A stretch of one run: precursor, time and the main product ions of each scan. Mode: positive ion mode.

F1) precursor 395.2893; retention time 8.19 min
	121.0763	130
	149.0724	98
	149.1298	61
	159.0546	85
	163.0873	66
	165.0362	80
	167.0473	87
	175.0870	57
	177.1044	85
	179.0821	90
	189.1007	104
	191.1206	64
	203.1181	60
	205.0983	61
	206.0962	64
	209.0889	61
	237.1191	90
	303.2453	162
	304.2455	65
	313.2233	130
	331.2356	240
	347.1957	62
	363.2646	625
	364.2669	213
	369.2028	60
	381.2697	108
	393.2947	150
	395.2896	999

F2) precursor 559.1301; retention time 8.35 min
	117.0716	60
	153.0562	54
	165.0491	55
	167.0610	72
	223.0629	106
	226.0456	84
	227.0445	70
	268.9995	64
	282.0557	106
	283.0345	80
	285.0261	57
	300.0625	77
	301.0223	64
	301.0562	139
	301.2144	72
	305.1763	93
	339.2816	55
	356.0683	84
	358.0648	106
	367.6522	54
	372.1013	69
	373.0958	175
	374.1053	127
	375.1011	61
	460.7256	63
	473.2095	57
	539.3479	55
	559.1340	999

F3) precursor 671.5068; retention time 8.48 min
	109.0974	64
	249.1490	69
	294.1661	53
	315.1992	64
	353.2879	43
	377.2429	53
	387.1918	87
	477.2871	44
	662.2272	64
	668.4810	51
	671.5060	999

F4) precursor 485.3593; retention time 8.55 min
	195.1070	50
	207.1380	66
	485.3598	999

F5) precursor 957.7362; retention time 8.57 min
	175.1406	42
	195.1120	40
	431.2121	30
	485.3574	999
	486.3624	371
	487.3614	66
	495.3108	58
	495.3651	466
	496.2698	45
	496.3020	43
	496.3686	189
	497.3663	61
	955.4607	47
	957.7335	49

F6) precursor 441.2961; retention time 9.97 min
	423.4200	41
	438.4982	121
	439.4326	48
	439.4814	41
	441.2977	999

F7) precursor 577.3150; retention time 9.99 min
	111.1181	55
	404.3423	38
	405.2165	50
	433.2399	38
	434.2416	41
	435.2564	67
	436.2637	78
	447.2195	130
	461.2358	77
	477.2248	52
	478.2438	40
	492.2184	44
	506.2251	62
	507.2751	324
	508.2787	108
	535.1808	38
	535.2680	636
	535.3612	35
	535.4070	68
	536.2703	350
	537.2737	68
	549.2639	53
	575.3034	55
	577.3142	999

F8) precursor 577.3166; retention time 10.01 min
	405.2038	28
	433.2025	43
	435.2510	153
	436.2571	51
	447.2162	69
	448.2216	62
	461.2289	68
	462.2344	43
	463.2411	21
	463.2757	29
	463.2877	32
	489.2617	30
	491.2499	25
	506.2365	32
	506.2845	24
	507.2750	186
	508.2772	87
	517.2657	40
	518.2615	26
	520.2526	21
	534.2560	34
	535.2692	897
	535.4099	21
	536.2720	391
	537.2728	45
	549.3146	30
	550.3184	21
	577.3163	999

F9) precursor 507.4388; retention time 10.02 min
	507.3598	111
	507.4341	999

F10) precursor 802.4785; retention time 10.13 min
	227.1043	57
	296.1233	65
	402.1667	72
	435.2303	116
	444.1623	35
	491.2607	55
	514.2153	520
	515.2134	284
	516.2153	93
	517.2141	61
	770.4554	75
	802.4777	999

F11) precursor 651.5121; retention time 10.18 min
	98.0973	50
	107.0807	40
	109.1016	60
	125.0950	57
	135.0793	129
	142.1297	52
	147.0433	65
	151.0572	235
	152.1090	57
	156.0816	98
	166.1229	44
	169.0688	58
	200.1109	52
	232.1667	132
	233.1715	122
	266.1581	347
	267.1606	111
	268.1588	79
	297.2006	72
	298.2045	62
	363.2453	999
	364.2032	54
	364.2487	286
	365.2451	112
	366.2433	61
	640.8430	51
	649.4380	54
	651.5069	126

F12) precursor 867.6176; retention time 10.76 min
	533.2533	135
	534.2524	24
	592.2662	278
	593.2740	999
	594.2766	169

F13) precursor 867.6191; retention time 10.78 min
	533.2523	132
	534.2542	23
	592.2670	257
	593.2750	999
	594.2773	159

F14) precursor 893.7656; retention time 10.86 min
	120.1162	81
	233.2221	54
	304.2652	46
	359.2729	60
	455.5093	68
	531.3579	54
	539.3687	999
	540.3704	417
	541.3727	158
	542.3395	68
	550.3756	48
	555.3617	52
	609.4035	85
	611.4142	56
	614.3969	60
	615.3546	48
	615.4013	87
	616.4144	46
	814.7126	56
	889.7742	68
	893.7609	193

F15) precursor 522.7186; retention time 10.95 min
	264.3323	25
	506.6115	27
	522.7184	999

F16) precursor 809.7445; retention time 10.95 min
	203.1757	81
	209.1265	58
	227.2328	58
	385.3277	124
	454.2812	61
	469.4422	124
	470.4406	101
	487.4569	46
	531.4528	99
	579.5379	111
	580.5364	81
	637.6078	43
	663.6156	79
	664.6089	84
	725.6320	79
	726.6479	41
	738.7303	48
	747.7300	233
	748.7339	124
	765.7404	63
	766.7538	83
	797.0726	65
	807.7592	45
	808.2200	40
	809.7466	999

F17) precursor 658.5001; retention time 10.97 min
	161.0575	199
	162.0625	90
	179.0698	339
	189.0552	156
	197.0805	94
	207.0625	243
	212.2131	65
	225.0748	999
	226.0739	138
	243.0862	118
	265.0700	65
	337.1989	63
	355.2089	253
	356.2002	112
	377.1909	130
	389.2750	67
	434.2445	96
	467.3307	264
	468.3503	105
	489.2375	83
	489.3147	92
	544.3528	81
	546.3761	132
	549.3413	71
	601.4442	219
	602.4388	81
	656.4822	72
	658.5001	735

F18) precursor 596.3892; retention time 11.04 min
	129.0661	59
	151.0424	47
	158.0968	79
	172.1204	57
	178.0662	91
	179.0756	129
	199.1682	50
	202.0663	36
	204.0856	73
	206.0997	50
	214.0827	59
	254.0747	34
	272.1449	171
	274.1325	37
	308.0061	47
	308.1235	999
	309.1280	222
	310.0896	49
	310.1210	246
	311.1206	93
	594.5536	41
	596.3888	212

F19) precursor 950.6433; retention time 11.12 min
	159.1013	62
	376.1360	48
	578.3406	354
	579.3442	142
	580.3516	42
	586.2632	44
	694.4037	78
	695.4177	62
	946.6494	67
	947.6263	42
	950.6422	999

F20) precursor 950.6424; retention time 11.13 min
	177.0884	47
	351.2216	53
	355.1384	48
	406.1819	57
	409.2272	47
	419.2349	45
	531.5181	45
	539.2392	31
	540.2481	73
	563.3605	30
	575.8062	35
	578.3413	646
	579.3442	251
	580.3621	68
	694.4294	60
	695.4115	114
	753.5473	68
	754.5428	55
	910.5902	43
	947.6059	42
	950.6421	999

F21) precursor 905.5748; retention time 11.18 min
	140.0525	111
	273.1517	83
	383.2925	74
	493.2109	67
	493.2612	97
	508.2475	95
	539.2194	83
	554.2448	81
	565.2482	62
	567.2092	72
	567.2586	476
	567.3603	76
	568.2563	287
	595.2426	69
	609.2837	99
	624.2711	90
	625.2794	86
	626.2701	699
	627.2803	999
	628.2808	703
	629.2391	92
	679.4579	102
	901.5911	116
	902.5911	173
	903.0981	79
	903.5032	88
	903.6154	104
	905.5741	980

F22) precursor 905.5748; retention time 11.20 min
	109.0680	85
	115.0737	81
	446.2044	75
	567.2603	264
	568.2563	185
	569.2518	104
	595.2555	64
	605.3149	48
	609.2574	48
	623.2782	54
	626.0557	67
	626.2687	287
	627.1923	110
	627.2783	999
	628.2800	572
	629.2789	67
	665.4457	52
	901.5931	85
	902.5364	85
	903.5308	54
	903.6752	52
	905.5797	495

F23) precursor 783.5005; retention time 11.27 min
	117.0905	25
	163.1099	25
	234.1809	41
	285.1931	33
	387.2285	25
	390.2633	31
	403.2468	70
	404.2433	38
	405.2481	23
	409.7728	40
	602.3727	47
	781.2190	25
	781.5635	28
	783.5009	999

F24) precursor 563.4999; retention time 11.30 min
	161.1315	22
	243.1891	22
	282.2791	30
	560.5090	15
	561.1091	15
	561.3168	16
	563.4988	999

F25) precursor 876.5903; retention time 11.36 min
	213.0909	65
	277.1103	53
	305.0981	103
	316.1542	45
	323.1063	118
	325.1259	42
	362.1534	42
	459.2121	43
	460.2298	77
	520.2409	42
	531.2882	39
	533.2510	272
	534.2548	465
	535.2555	181
	536.2694	52
	561.2451	39
	592.2640	249
	593.2719	999
	594.2762	971
	595.2300	66
	595.2823	368
	815.5590	61
	871.5734	89
	872.5742	798
	873.0769	40
	873.5787	601
	874.5860	168
	876.5845	93

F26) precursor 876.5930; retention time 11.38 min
	277.1060	55
	323.1106	36
	459.2079	40
	460.2299	63
	487.2431	38
	492.2481	39
	520.2382	38
	521.2443	47
	533.2508	257
	534.2565	491
	535.2608	74
	536.2653	97
	592.2689	236
	593.2726	840
	594.1731	41
	594.2755	977
	594.3680	41
	595.1763	39
	595.2770	304
	596.2775	59
	815.5685	49
	871.5734	45
	872.4819	90
	872.5751	999
	873.4520	39
	873.5804	495
	874.5820	155
	876.5950	84

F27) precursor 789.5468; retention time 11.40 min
	219.0645	76
	233.0820	115
	233.1740	84
	235.0956	156
	251.1252	84
	279.0837	303
	280.0840	102
	297.0933	93
	354.1774	82
	359.0269	87
	396.9901	89
	505.2682	110
	605.3878	69
	615.4384	76
	617.4019	201
	674.4551	93
	677.4070	87
	729.5328	123
	730.5243	89
	733.4704	138
	785.5574	132
	785.9426	82
	786.0000	149
	786.0531	78
	786.5823	214
	787.5006	97
	787.5750	212
	789.5463	999

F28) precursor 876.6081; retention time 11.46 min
	95.0869	42
	117.0907	53
	157.1195	51
	175.1457	37
	286.0950	39
	323.1104	41
	374.1553	50
	448.2346	37
	484.0829	37
	513.3473	45
	532.0869	38
	533.2507	121
	534.2541	138
	535.2675	86
	537.2514	51
	592.2705	182
	593.2711	567
	594.1644	46
	594.2782	852
	595.2771	333
	596.2878	60
	863.9327	38
	871.5748	61
	872.4291	74
	872.5755	999
	873.5784	642
	874.4351	40
	874.5820	288

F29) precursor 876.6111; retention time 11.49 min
	97.0663	42
	117.0950	40
	284.1654	43
	323.1080	59
	340.2396	44
	374.1602	51
	392.1675	49
	438.8118	50
	448.2302	85
	460.2238	34
	533.2490	160
	534.2584	135
	535.2529	96
	580.2245	48
	592.2660	182
	593.2720	780
	594.2789	940
	595.2756	414
	596.2354	55
	596.2841	42
	597.2770	57
	655.9237	43
	871.5786	63
	872.5741	959
	873.0696	35
	873.5781	999
	873.6754	54
	874.5883	274

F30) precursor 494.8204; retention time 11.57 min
	242.3741	76
	242.4081	70
	256.3875	62
	270.4192	86
	475.2639	58
	494.8193	999

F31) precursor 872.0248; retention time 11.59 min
	459.4566	32
	460.4577	22
	532.5176	25
	533.5284	432
	534.5344	182
	535.5344	42
	592.5740	475
	593.5828	999
	594.5848	412
	595.5880	83
	872.0246	674

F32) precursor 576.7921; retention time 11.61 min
	107.1423	126
	560.8263	109
	574.8114	215
	576.7938	999

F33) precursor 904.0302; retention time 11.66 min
	477.4792	71
	493.5265	88
	503.5027	276
	504.5073	74
	520.5151	69
	521.5261	208
	537.5236	352
	538.5322	677
	539.5363	235
	564.5572	69
	565.5374	754
	566.5436	419
	579.5544	67
	581.5707	149
	582.5793	72
	593.5655	69
	597.5750	68
	606.5642	81
	607.5694	350
	608.5698	163
	609.5800	99
	623.6138	83
	624.5755	137
	625.5875	864
	626.5892	403
	886.0054	200
	902.0306	112
	904.0281	999

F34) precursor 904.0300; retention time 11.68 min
	503.5022	213
	504.5072	122
	520.5165	74
	521.5234	195
	522.5292	144
	537.5276	443
	538.5341	604
	539.5342	305
	540.5415	98
	565.5344	563
	566.5407	295
	567.5424	89
	581.5751	199
	582.5765	113
	591.5683	70
	606.5533	122
	607.5670	333
	608.5730	169
	609.5858	88
	623.6016	72
	624.5815	83
	625.5893	973
	626.5449	77
	626.5916	525
	627.5942	155
	816.9741	99
	887.0105	99
	904.0264	999

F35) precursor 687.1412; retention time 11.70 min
	117.1513	833
	175.2233	528
	233.2916	402
	341.3678	500
	481.5630	569
	538.6144	333
	642.7891	500
	684.8278	513
	684.8712	375
	685.1367	985
	685.4921	375
	687.1440	999

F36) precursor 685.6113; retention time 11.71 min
	175.1758	16
	200.1705	14
	203.1772	16
	233.2323	13
	330.2864	15
	359.2930	18
	368.3305	14
	372.3435	12
	389.3487	12
	395.3659	12
	435.3901	11
	439.3264	19
	439.3997	18
	495.3894	26
	496.3947	36
	497.3969	36
	498.4019	17
	551.4705	9
	552.4644	10
	553.4713	16
	591.5266	13
	625.5697	12
	665.6317	20
	666.6324	19
	679.6370	10
	682.9838	13
	683.5229	14
	685.6110	999

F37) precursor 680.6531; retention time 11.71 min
	199.2051	31
	261.2543	36
	267.0452	31
	279.1537	31
	327.1540	39
	363.2640	42
	383.2375	90
	384.2411	70
	439.3145	587
	440.3204	65
	441.3218	55
	495.3127	35
	495.3916	874
	496.3963	538
	525.9750	31
	551.4681	292
	552.4692	145
	553.4366	30
	553.4796	49
	607.4531	31
	607.5539	157
	608.5507	73
	609.5657	31
	663.6227	999
	664.6243	305
	665.6294	171
	677.5805	43
	678.5909	37

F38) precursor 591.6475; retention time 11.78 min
	589.5137	51
	589.5529	46
	589.6415	45
	591.6469	999

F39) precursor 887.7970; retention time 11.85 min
	233.2549	87
	475.3306	93
	486.4505	81
	503.3801	91
	504.3886	81
	513.3604	77
	515.3793	93
	531.3773	385
	532.3790	209
	533.3884	77
	548.3748	122
	549.3925	232
	550.3939	149
	559.3734	286
	560.3734	185
	591.2972	73
	591.4108	999
	592.4128	566
	593.4188	315
	606.4425	81
	607.4266	87
	608.4202	211
	609.4286	527
	610.4310	332
	775.7316	145
	870.7758	130
	885.7644	106
	887.7879	721

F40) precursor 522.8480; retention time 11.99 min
	217.0352	69
	522.8464	999

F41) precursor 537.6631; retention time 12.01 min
	281.3104	44
	282.3452	999
	283.3477	106
	284.3495	62
	300.3476	34
	537.6589	288

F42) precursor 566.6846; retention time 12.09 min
	95.1013	71
	196.2490	100
	208.2552	999
	209.2575	171
	226.2713	110
	236.2942	80
	264.3264	57
	282.3373	91
	310.3881	75
	341.3290	55
	530.6596	75
	548.6704	283
	549.6719	130

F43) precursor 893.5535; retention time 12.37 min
	437.3094	64
	533.2394	57
	534.2270	83
	535.2203	74
	539.1580	59
	539.2405	999
	540.2413	303
	541.2252	129
	571.2521	62
	593.2341	108
	595.2383	64
	615.2501	89
	616.2661	51
	861.2549	76
	889.5366	125
	893.5552	204

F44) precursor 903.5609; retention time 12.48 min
	492.2456	29
	502.2305	35
	531.2367	40
	546.2204	32
	547.2307	316
	548.2366	159
	549.2463	34
	557.2120	114
	563.2637	29
	564.2401	28
	575.2293	98
	576.2297	54
	579.2607	86
	589.2448	203
	590.2438	81
	591.2587	103
	606.2442	54
	607.1561	52
	607.2529	999
	608.2568	354
	609.2580	87
	624.2581	114
	625.2640	340
	626.2623	216
	627.2718	56
	885.5446	34
	901.5948	41
	903.5615	538

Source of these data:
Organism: Alcyonacea (coral)
Acquired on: maXis 4G
Preparation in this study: Extracts analysed on a maXis 4G Q-TOF mass spectrometer.
Material: coral extract
Method: maXis 4G, LC-MS/MS
Data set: SIO coral
Tags: coral
